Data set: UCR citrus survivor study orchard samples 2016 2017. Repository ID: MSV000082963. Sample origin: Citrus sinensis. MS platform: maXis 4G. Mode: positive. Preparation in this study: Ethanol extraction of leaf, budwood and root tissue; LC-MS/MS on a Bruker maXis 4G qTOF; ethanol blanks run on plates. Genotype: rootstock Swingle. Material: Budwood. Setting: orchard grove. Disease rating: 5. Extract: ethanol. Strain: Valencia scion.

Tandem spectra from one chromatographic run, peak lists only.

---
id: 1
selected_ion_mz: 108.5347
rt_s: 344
peak_mz: [87.003, 96.011, 105.011, 98.003, 106.027, 86.003, 96.945, 95.869]
h: [1000, 775, 472, 348, 337, 281, 191, 124]

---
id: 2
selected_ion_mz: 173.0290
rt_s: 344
peak_mz: [150.014, 122.020, 132.000, 171.088, 151.933, 168.027, 149.990, 170.039, 150.084, 167.938, 130.007, 149.010, 143.973, 149.936]
h: [1000, 208, 192, 149, 128, 128, 106, 98, 94, 89, 81, 77, 68, 51]

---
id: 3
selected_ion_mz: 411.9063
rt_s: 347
peak_mz: [388.893, 368.884, 370.880, 334.864, 310.916, 292.894, 315.936, 375.384, 317.881, 386.893, 183.049, 342.885, 251.038, 258.918, 328.929, 170.958, 333.354, 350.101]
h: [1000, 393, 345, 310, 271, 197, 157, 153, 148, 148, 144, 144, 140, 140, 140, 135, 131, 131]

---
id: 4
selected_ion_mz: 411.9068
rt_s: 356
peak_mz: [370.881, 388.888, 310.917, 334.863, 386.896, 315.849, 371.881, 347.094, 314.859, 344.830, 350.871, 368.888, 370.811, 384.884, 405.854, 253.873, 354.862, 296.850]
h: [1000, 776, 248, 200, 188, 164, 164, 148, 144, 136, 136, 128, 128, 128, 124, 120, 120, 116]

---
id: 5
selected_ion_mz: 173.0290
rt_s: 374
peak_mz: [150.012, 149.941, 167.023, 84.958, 161.031, 143.996, 95.086]
h: [1000, 103, 92, 82, 75, 72, 45]

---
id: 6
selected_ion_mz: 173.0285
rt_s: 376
peak_mz: [150.014, 132.003, 156.966, 140.988, 146.098, 88.014, 162.008, 167.956, 116.000, 149.022, 149.939]
h: [1000, 134, 119, 86, 86, 82, 78, 78, 75, 63, 48]

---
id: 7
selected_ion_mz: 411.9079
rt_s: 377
peak_mz: [388.891, 352.882, 370.887, 368.888, 369.844, 391.883, 364.206, 406.910, 308.902, 341.969, 378.865, 292.900, 321.862, 366.038, 239.923, 336.873, 334.999, 375.865]
h: [1000, 339, 260, 197, 169, 154, 142, 142, 138, 138, 134, 130, 126, 126, 122, 122, 118, 118]

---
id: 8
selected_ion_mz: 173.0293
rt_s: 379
peak_mz: [150.014, 132.004, 129.869, 170.027, 99.004, 122.018, 78.915, 131.978, 115.033, 156.957, 109.006]
h: [1000, 192, 134, 117, 110, 82, 79, 76, 72, 58, 45]

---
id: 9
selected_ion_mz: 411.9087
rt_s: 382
peak_mz: [388.891, 370.882, 368.890, 352.882, 386.902, 334.866, 316.852, 303.903, 372.957, 369.697, 342.195, 265.015, 275.882, 389.844, 375.857, 388.850, 259.910, 341.005]
h: [1000, 556, 218, 190, 182, 179, 175, 167, 151, 139, 135, 131, 131, 131, 119, 119, 111, 111]

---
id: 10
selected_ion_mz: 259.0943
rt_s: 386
peak_mz: [259.093, 252.949, 229.048, 234.946, 198.913, 142.867, 203.037, 205.050, 230.103, 255.957, 227.146, 248.740, 193.050, 239.928, 189.054, 145.083, 162.032, 171.041]
h: [1000, 463, 397, 254, 156, 121, 117, 114, 108, 105, 89, 86, 83, 83, 79, 76, 76, 76]

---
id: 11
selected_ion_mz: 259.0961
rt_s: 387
peak_mz: [259.100, 229.050, 252.946, 234.952, 189.053, 205.050, 254.952, 251.937, 217.046, 218.086, 235.948, 198.879, 222.934, 188.089, 152.945, 215.067, 248.068, 186.030]
h: [1000, 668, 619, 332, 229, 197, 175, 170, 157, 144, 144, 130, 130, 126, 121, 117, 112, 103]

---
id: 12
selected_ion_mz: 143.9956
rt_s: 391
peak_mz: [122.018, 84.959, 125.982, 121.035, 102.969, 100.028, 83.017, 120.020, 121.964, 129.027, 137.979, 124.110]
h: [1000, 211, 162, 120, 113, 109, 95, 77, 77, 74, 56, 53]

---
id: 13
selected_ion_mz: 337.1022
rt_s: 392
peak_mz: [312.928, 313.380, 308.907, 260.020, 312.836, 167.075, 297.980, 276.911, 334.410, 211.052, 263.879, 333.035, 258.913, 331.920, 290.900, 330.903, 331.140, 189.108]
h: [1000, 678, 559, 525, 525, 508, 491, 475, 475, 441, 424, 407, 356, 356, 339, 339, 339, 305]

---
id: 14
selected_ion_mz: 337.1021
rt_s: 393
peak_mz: [337.104, 294.918, 312.919, 204.927, 277.911, 242.932, 282.909, 323.902, 244.906, 308.911, 265.110, 276.892, 316.026, 229.064, 297.928, 265.085, 311.910, 228.071]
h: [1000, 122, 102, 99, 87, 77, 72, 72, 69, 69, 67, 67, 65, 62, 60, 55, 55, 50]

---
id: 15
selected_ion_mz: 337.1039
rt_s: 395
peak_mz: [337.104, 309.904, 312.896, 232.926, 333.230, 84.957, 294.875, 315.899, 312.379, 279.888, 316.953, 220.938, 286.001, 335.212, 267.915, 140.992, 164.982, 266.948]
h: [1000, 156, 134, 118, 113, 86, 86, 73, 67, 65, 65, 62, 62, 62, 59, 54, 54, 54]

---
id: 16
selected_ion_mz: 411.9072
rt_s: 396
peak_mz: [388.895, 368.895, 370.893, 292.897, 316.853, 332.868, 338.896, 352.871, 330.897, 390.364, 354.881, 407.884, 406.912, 350.887, 212.923, 254.848, 381.858, 401.908]
h: [1000, 249, 228, 189, 185, 178, 164, 164, 157, 149, 146, 146, 139, 135, 128, 117, 107, 107]

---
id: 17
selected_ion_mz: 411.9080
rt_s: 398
peak_mz: [388.891, 370.884, 310.916, 389.886, 368.885, 377.925, 332.859, 352.870, 386.874, 309.895, 378.966, 397.860, 362.369, 331.061, 406.912, 380.781, 396.858, 353.887]
h: [1000, 344, 232, 221, 198, 172, 161, 157, 146, 139, 139, 139, 135, 131, 127, 124, 120, 116]

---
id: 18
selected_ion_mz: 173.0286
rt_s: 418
peak_mz: [150.011, 162.144, 122.021, 151.018, 158.066, 99.000, 168.024, 131.933, 169.036]
h: [1000, 155, 146, 126, 117, 107, 97, 92, 68]

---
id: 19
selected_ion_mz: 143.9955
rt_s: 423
peak_mz: [122.017, 84.958, 143.997, 133.980, 104.004, 83.018, 120.024, 121.996, 133.953, 119.958]
h: [1000, 281, 248, 194, 165, 131, 107, 102, 92, 87]

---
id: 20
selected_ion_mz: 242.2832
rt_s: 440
peak_mz: [242.287, 217.982, 189.023, 214.999, 161.053, 145.062, 218.032, 145.044]
h: [1000, 125, 121, 85, 79, 72, 69, 52]

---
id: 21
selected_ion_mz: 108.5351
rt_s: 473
peak_mz: [98.510, 96.004, 87.001, 97.512, 96.514, 95.511, 105.517]
h: [1000, 160, 130, 126, 122, 107, 103]

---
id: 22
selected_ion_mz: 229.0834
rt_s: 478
peak_mz: [213.054, 181.951, 204.973, 186.959, 208.041, 205.105, 214.067, 142.967, 167.034, 173.073, 193.938, 159.045, 209.985, 205.968, 176.953, 131.977, 175.041, 179.043]
h: [1000, 755, 738, 574, 574, 525, 525, 492, 492, 459, 443, 410, 410, 377, 344, 328, 328, 328]

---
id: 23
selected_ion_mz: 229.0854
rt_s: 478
peak_mz: [175.037, 185.059, 186.062, 186.979, 204.980, 201.052, 146.964, 200.943, 211.032, 214.137, 207.954, 159.958, 182.819, 181.954, 185.099, 204.938, 213.045, 219.055]
h: [1000, 963, 852, 778, 611, 574, 519, 482, 482, 445, 426, 407, 407, 389, 370, 370, 370, 333]

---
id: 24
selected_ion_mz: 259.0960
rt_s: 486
peak_mz: [259.093, 252.949, 217.044, 200.945, 232.076, 198.917, 174.032, 234.934, 204.940, 242.928, 195.920, 198.098, 161.060, 189.048, 230.928, 234.956, 230.047, 244.070]
h: [1000, 193, 153, 98, 98, 95, 92, 89, 86, 86, 83, 74, 71, 71, 68, 68, 64, 61]

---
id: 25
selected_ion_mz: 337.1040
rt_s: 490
peak_mz: [337.108, 290.073, 308.911, 294.922, 221.026, 291.903, 330.920, 308.722, 312.910, 290.913, 230.937, 318.909, 272.892, 325.893, 168.985, 266.952, 281.024, 297.897]
h: [1000, 142, 132, 125, 119, 116, 116, 112, 106, 92, 89, 83, 76, 76, 73, 73, 73, 73]

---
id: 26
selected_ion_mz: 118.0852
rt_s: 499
peak_mz: [118.085, 116.971, 117.955, 117.071, 118.028]
h: [1000, 134, 104, 61, 51]

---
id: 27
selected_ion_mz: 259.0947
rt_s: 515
peak_mz: [252.955, 230.941, 223.218, 236.951, 235.936, 109.036, 219.952, 130.075, 238.119, 253.946, 227.070, 159.963, 163.008, 199.081, 217.049, 217.927, 243.956, 74.932]
h: [1000, 659, 468, 425, 351, 319, 319, 308, 298, 298, 287, 255, 255, 255, 255, 255, 255, 245]

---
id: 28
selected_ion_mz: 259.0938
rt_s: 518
peak_mz: [252.951, 234.935, 229.046, 217.094, 237.027, 227.076, 235.943, 238.929, 254.950, 184.076, 245.930, 185.101, 200.124, 245.057, 217.054, 216.927, 190.011, 243.061]
h: [1000, 790, 368, 338, 316, 271, 256, 233, 218, 211, 188, 181, 181, 181, 165, 158, 150, 150]

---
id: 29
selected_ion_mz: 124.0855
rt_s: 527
peak_mz: [124.086, 100.032, 102.970, 115.969, 116.970, 84.958]
h: [1000, 144, 110, 71, 47, 41]

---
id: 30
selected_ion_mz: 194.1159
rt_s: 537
peak_mz: [194.116, 135.043, 133.040, 170.938, 153.932, 174.991, 129.021, 153.951, 152.032, 152.952, 137.061]
h: [1000, 372, 191, 151, 141, 101, 85, 80, 65, 65, 55]

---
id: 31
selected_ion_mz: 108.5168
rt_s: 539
peak_mz: [99.093, 98.014, 96.009, 82.037]
h: [1000, 625, 500, 312]

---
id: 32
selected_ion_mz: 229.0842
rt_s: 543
peak_mz: [229.083, 204.964, 175.040, 101.081, 211.076, 187.071, 213.056, 174.062, 200.953, 200.974, 181.016, 176.141, 186.953, 213.994, 127.097, 217.060, 214.060, 163.941]
h: [1000, 187, 180, 153, 150, 147, 140, 123, 100, 100, 97, 93, 93, 93, 90, 90, 87, 80]

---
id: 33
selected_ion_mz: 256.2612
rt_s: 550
peak_mz: [234.935, 205.054, 252.959, 174.898, 158.149, 169.930, 199.922, 144.133, 188.088, 233.930]
h: [1000, 500, 435, 403, 387, 387, 339, 290, 258, 210]

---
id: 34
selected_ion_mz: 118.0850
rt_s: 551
peak_mz: [118.085, 94.914, 91.054, 102.945]
h: [1000, 73, 65, 50]

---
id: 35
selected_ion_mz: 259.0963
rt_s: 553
peak_mz: [252.949, 234.939, 198.916, 238.906, 175.950, 230.936, 253.944, 201.050, 227.066, 216.965, 235.952, 254.955, 187.044, 217.099, 135.087, 237.903, 212.926, 236.940]
h: [1000, 949, 620, 468, 456, 430, 430, 405, 405, 380, 329, 316, 304, 304, 291, 291, 278, 266]

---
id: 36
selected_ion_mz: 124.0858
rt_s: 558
peak_mz: [124.084, 97.026, 102.967, 113.945, 96.060, 84.957]
h: [1000, 53, 44, 38, 31, 28]

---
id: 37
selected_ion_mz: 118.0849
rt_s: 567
peak_mz: [118.085, 94.941, 78.922, 78.982, 113.143]
h: [1000, 140, 70, 61, 48]

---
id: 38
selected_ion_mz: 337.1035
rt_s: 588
peak_mz: [337.099, 317.375, 101.094, 109.029, 312.921, 312.998, 330.908, 307.846, 329.902, 296.901, 331.925, 316.884, 290.894, 239.905, 242.900, 175.084, 321.882, 334.833]
h: [1000, 155, 140, 140, 140, 135, 135, 130, 130, 125, 125, 115, 105, 90, 90, 80, 65, 55]

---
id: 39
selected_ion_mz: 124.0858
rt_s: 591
peak_mz: [124.085, 109.037, 102.968]
h: [1000, 28, 21]

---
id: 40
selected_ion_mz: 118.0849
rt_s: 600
peak_mz: [118.085, 112.956, 100.113, 99.967]
h: [1000, 58, 53, 45]

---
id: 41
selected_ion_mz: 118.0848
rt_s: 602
peak_mz: [118.086, 114.957, 100.074, 104.018]
h: [1000, 101, 84, 76]

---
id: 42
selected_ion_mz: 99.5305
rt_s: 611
peak_mz: [96.999, 88.023, 96.008, 96.982, 85.028, 79.016]
h: [1000, 854, 756, 585, 537, 415]

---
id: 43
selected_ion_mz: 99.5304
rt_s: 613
peak_mz: [97.009, 88.001, 89.006, 88.023]
h: [1000, 376, 353, 329]

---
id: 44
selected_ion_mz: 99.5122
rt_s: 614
peak_mz: [99.511, 97.006, 88.022, 88.002, 97.508]
h: [1000, 912, 571, 560, 308]

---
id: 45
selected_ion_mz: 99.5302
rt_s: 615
peak_mz: [97.009, 97.028]
h: [1000, 304]

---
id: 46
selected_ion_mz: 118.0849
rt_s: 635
peak_mz: [118.086, 98.957]
h: [1000, 19]

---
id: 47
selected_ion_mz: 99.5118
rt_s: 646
peak_mz: [97.027, 97.010, 87.996]
h: [1000, 875, 406]

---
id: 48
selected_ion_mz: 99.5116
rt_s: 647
peak_mz: [97.010, 99.512, 88.006, 90.506]
h: [1000, 951, 496, 406]

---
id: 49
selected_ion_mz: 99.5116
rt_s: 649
peak_mz: [97.010, 97.027, 88.114]
h: [1000, 259, 170]

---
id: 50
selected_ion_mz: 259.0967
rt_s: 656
peak_mz: [259.093, 252.950, 227.069, 198.916, 194.861, 220.004, 216.934, 205.049, 196.906, 243.067, 228.041, 242.123, 125.970, 176.900, 219.062, 201.053, 251.915, 217.040]
h: [1000, 232, 124, 111, 82, 82, 78, 75, 69, 69, 62, 62, 52, 52, 52, 49, 46, 42]

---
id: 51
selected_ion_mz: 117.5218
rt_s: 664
peak_mz: [115.964]
h: [1000]

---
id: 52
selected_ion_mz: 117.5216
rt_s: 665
peak_mz: [107.013, 76.056, 94.943]
h: [1000, 838, 622]

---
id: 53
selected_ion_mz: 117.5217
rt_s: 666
peak_mz: [76.934, 104.936, 94.944]
h: [1000, 583, 445]

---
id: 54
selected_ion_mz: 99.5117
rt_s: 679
peak_mz: [97.008, 88.005, 79.018, 97.096, 89.005]
h: [1000, 495, 234, 173, 117]

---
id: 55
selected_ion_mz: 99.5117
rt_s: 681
peak_mz: [99.513, 97.007, 88.005, 88.024]
h: [1000, 907, 698, 372]

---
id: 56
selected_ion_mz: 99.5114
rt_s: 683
peak_mz: [97.008, 97.032, 88.003, 98.006, 96.022]
h: [1000, 1000, 414, 357, 314]

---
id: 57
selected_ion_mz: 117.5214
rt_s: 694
peak_mz: [94.943, 93.944]
h: [1000, 914]

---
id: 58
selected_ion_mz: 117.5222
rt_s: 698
peak_mz: [76.933]
h: [1000]

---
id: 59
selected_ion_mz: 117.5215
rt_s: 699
peak_mz: [94.939, 112.956]
h: [1000, 594]

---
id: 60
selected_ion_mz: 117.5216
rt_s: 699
peak_mz: [76.935, 93.945, 75.935, 94.942]
h: [1000, 688, 656, 594]

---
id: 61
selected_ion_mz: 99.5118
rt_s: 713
peak_mz: [97.008, 98.008, 88.003, 88.106]
h: [1000, 654, 519, 203]

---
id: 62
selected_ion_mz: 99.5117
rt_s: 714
peak_mz: [97.009, 88.005]
h: [1000, 556]

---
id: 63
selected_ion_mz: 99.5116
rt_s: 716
peak_mz: [97.010, 99.512, 88.005]
h: [1000, 939, 170]

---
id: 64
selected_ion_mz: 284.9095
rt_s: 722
peak_mz: [279.903, 261.894, 228.895, 256.885, 233.896, 220.869, 230.863, 238.880, 243.867, 258.886, 227.154, 236.907, 80.947, 194.856, 240.866, 117.957, 266.062, 90.978]
h: [1000, 986, 411, 215, 206, 192, 182, 178, 173, 159, 145, 135, 131, 131, 126, 122, 122, 117]

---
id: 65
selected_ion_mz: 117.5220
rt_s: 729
peak_mz: [94.945]
h: [1000]

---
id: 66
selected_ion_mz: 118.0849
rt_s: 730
peak_mz: [118.086, 94.943]
h: [1000, 93]

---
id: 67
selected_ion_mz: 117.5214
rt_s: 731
peak_mz: [94.942]
h: [1000]

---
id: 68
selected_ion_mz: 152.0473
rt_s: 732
peak_mz: [152.047, 119.049, 93.070, 125.080, 149.068, 123.080, 115.960]
h: [1000, 392, 380, 304, 228, 152, 139]

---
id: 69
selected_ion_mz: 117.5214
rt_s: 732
peak_mz: [94.942, 76.934]
h: [1000, 901]

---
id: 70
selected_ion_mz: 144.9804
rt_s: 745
peak_mz: [144.980, 121.965, 131.961, 123.967, 128.951, 116.974, 102.956, 102.062, 117.979, 105.040, 85.036]
h: [1000, 630, 239, 183, 170, 130, 117, 91, 91, 61, 52]

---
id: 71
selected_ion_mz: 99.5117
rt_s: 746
peak_mz: [97.008, 99.513, 88.004, 98.005]
h: [1000, 769, 179, 154]

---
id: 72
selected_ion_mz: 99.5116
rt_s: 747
peak_mz: [97.011, 98.007, 88.003]
h: [1000, 468, 160]

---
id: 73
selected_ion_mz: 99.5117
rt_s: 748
peak_mz: [97.010, 99.511, 97.513, 88.174]
h: [1000, 924, 303, 76]

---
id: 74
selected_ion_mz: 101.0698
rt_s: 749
peak_mz: [101.070, 98.007]
h: [1000, 168]
